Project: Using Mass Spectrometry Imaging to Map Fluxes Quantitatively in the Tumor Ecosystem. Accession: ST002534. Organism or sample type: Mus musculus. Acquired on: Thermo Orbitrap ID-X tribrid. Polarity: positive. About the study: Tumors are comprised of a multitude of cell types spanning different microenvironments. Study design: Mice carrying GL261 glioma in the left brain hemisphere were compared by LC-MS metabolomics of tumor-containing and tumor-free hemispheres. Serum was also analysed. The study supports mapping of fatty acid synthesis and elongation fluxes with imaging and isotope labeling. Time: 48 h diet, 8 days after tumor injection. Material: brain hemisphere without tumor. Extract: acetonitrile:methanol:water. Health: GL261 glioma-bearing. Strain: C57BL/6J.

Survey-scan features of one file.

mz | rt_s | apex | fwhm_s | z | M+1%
83.060 | 560 | 9.0e3 | 25 | - | -
131.118 | 560 | 8.8e3 | 19 | - | -
164.128 | 560 | 6.0e3 | 39 | - | -
172.116 | 560 | 4.3e3 | 76 | - | -
122.071 | 560 | 4.1e3 | 17 | - | -
100.024 | 560 | 3.4e3 | 45 | - | -
138.091 | 562 | 1.7e4 | 12 | - | -
114.091 | 562 | 8.9e3 | 14 | - | -
103.075 | 562 | 6.0e3 | 54 | - | -
100.076 | 564 | 6.1e3 | 19 | - | -
139.018 | 564 | 6.1e3 | 21 | - | -
234.077 | 564 | 6.0e3 | 21 | - | -
79.042 | 566 | 7.1e4 | 25 | 1 | 5
104.037 | 566 | 1.4e4 | 10 | - | -
95.060 | 566 | 5.7e3 | 21 | - | -
141.051 | 566 | 5.4e3 | 17 | - | -
134.118 | 566 | 4.5e3 | 25 | - | -
762.601 | 566 | 3.6e3 | 21 | - | -
476.840 | 566 | 3.2e3 | 12 | - | -
134.012 | 566 | 3.0e3 | 17 | - | -
528.887 | 566 | 2.7e3 | 10 | - | -
91.029 | 568 | 5.7e4 | 167 | - | -
114.066 | 568 | 4.1e4 | 191 | - | -
80.049 | 568 | 1.7e4 | 119 | - | -
152.071 | 568 | 9.8e3 | 17 | - | -
190.107 | 568 | 9.1e3 | 8 | - | -
175.144 | 568 | 8.9e3 | 10 | - | -
87.044 | 568 | 7.8e3 | 16 | - | -
116.002 | 568 | 5.0e3 | 41 | - | -
191.091 | 568 | 3.7e3 | 25 | - | -
89.060 | 570 | 6.1e3 | 19 | - | -
157.028 | 570 | 5.9e3 | 82 | - | -
123.040 | 570 | 4.1e3 | 27 | - | -
114.055 | 570 | 2.9e3 | 16 | - | -
212.092 | 572 | 5.5e4 | 33 | - | -
105.045 | 572 | 1.6e4 | 97 | - | -
118.065 | 572 | 4.2e3 | 27 | - | -
273.917 | 572 | 3.1e3 | 16 | - | -
127.087 | 574 | 3.4e3 | 56 | - | -
314.111 | 574 | 3.2e3 | 31 | - | -
138.091 | 576 | 1.4e4 | 8 | - | -
110.071 | 576 | 1.2e4 | 45 | - | -
112.051 | 576 | 9.8e3 | 17 | - | -
123.964 | 576 | 8.5e3 | 8 | - | -
132.102 | 576 | 7.1e3 | 41 | - | -
116.143 | 576 | 4.6e3 | 12 | - | -
126.066 | 576 | 3.4e3 | 70 | - | -
173.081 | 576 | 3.1e3 | 66 | - | -
152.071 | 578 | 1.6e4 | 29 | - | -
236.934 | 578 | 7.6e3 | 23 | - | -
150.055 | 578 | 3.7e3 | 76 | - | -
352.928 | 580 | 4.8e4 | 45 | - | -
126.055 | 580 | 3.9e3 | 76 | - | -
238.935 | 580 | 2.9e3 | 56 | - | -
203.150 | 582 | 2.5e4 | 16 | - | -
237.937 | 582 | 5.2e3 | 43 | - | -
164.067 | 582 | 3.7e3 | 64 | - | -
146.980 | 584 | 5.4e4 | 10 | - | -
130.159 | 584 | 1.4e4 | 23 | - | -
178.975 | 584 | 1.4e4 | 18 | - | -
112.051 | 584 | 1.0e4 | 8 | - | -
83.060 | 584 | 7.9e3 | 8 | - | -
88.076 | 584 | 6.2e3 | 20 | - | -
100.076 | 584 | 5.3e3 | 14 | - | -
530.903 | 584 | 2.8e3 | 31 | - | -
136.062 | 586 | 2.5e4 | 43 | - | -
123.964 | 586 | 1.4e4 | 10 | - | -
145.134 | 586 | 1.1e4 | 14 | - | -
87.044 | 586 | 9.2e3 | 23 | - | -
89.060 | 586 | 6.9e3 | 19 | - | -
236.934 | 586 | 5.3e3 | 12 | - | -
130.050 | 586 | 4.0e3 | 39 | - | -
151.061 | 586 | 3.7e3 | 64 | - | -
91.054 | 586 | 3.7e3 | 60 | - | -
306.082 | 588 | 8.9e3 | 10 | - | -
103.075 | 588 | 6.7e3 | 19 | - | -
141.051 | 588 | 5.2e3 | 21 | - | -
214.927 | 588 | 4.7e3 | 27 | - | -
199.987 | 588 | 4.5e3 | 58 | - | -
125.071 | 588 | 4.0e3 | 50 | - | -
90.055 | 588 | 3.7e3 | 17 | - | -
152.057 | 588 | 3.0e3 | 35 | - | -
121.086 | 590 | 1.0e4 | 19 | - | -
111.092 | 590 | 3.8e3 | 54 | - | -
80.045 | 590 | 3.2e3 | 21 | - | -
102.055 | 590 | 2.8e3 | 23 | - | -
322.077 | 592 | 2.3e4 | 12 | - | -
331.107 | 592 | 1.5e4 | 10 | - | -
130.086 | 592 | 1.3e4 | 15 | - | -
332.110 | 592 | 1.2e4 | 10 | - | -
330.104 | 592 | 1.2e4 | 10 | - | -
333.114 | 592 | 1.1e4 | 10 | - | -
393.907 | 592 | 9.4e3 | 273 | - | -
329.100 | 592 | 7.9e3 | 12 | - | -
328.097 | 592 | 6.9e3 | 10 | - | -
144.980 | 594 | 1.8e4 | 15 | - | -
184.073 | 594 | 9.3e3 | 14 | - | -
114.091 | 594 | 8.1e3 | 19 | - | -
123.080 | 594 | 6.3e3 | 21 | - | -
344.059 | 594 | 6.0e3 | 8 | - | -
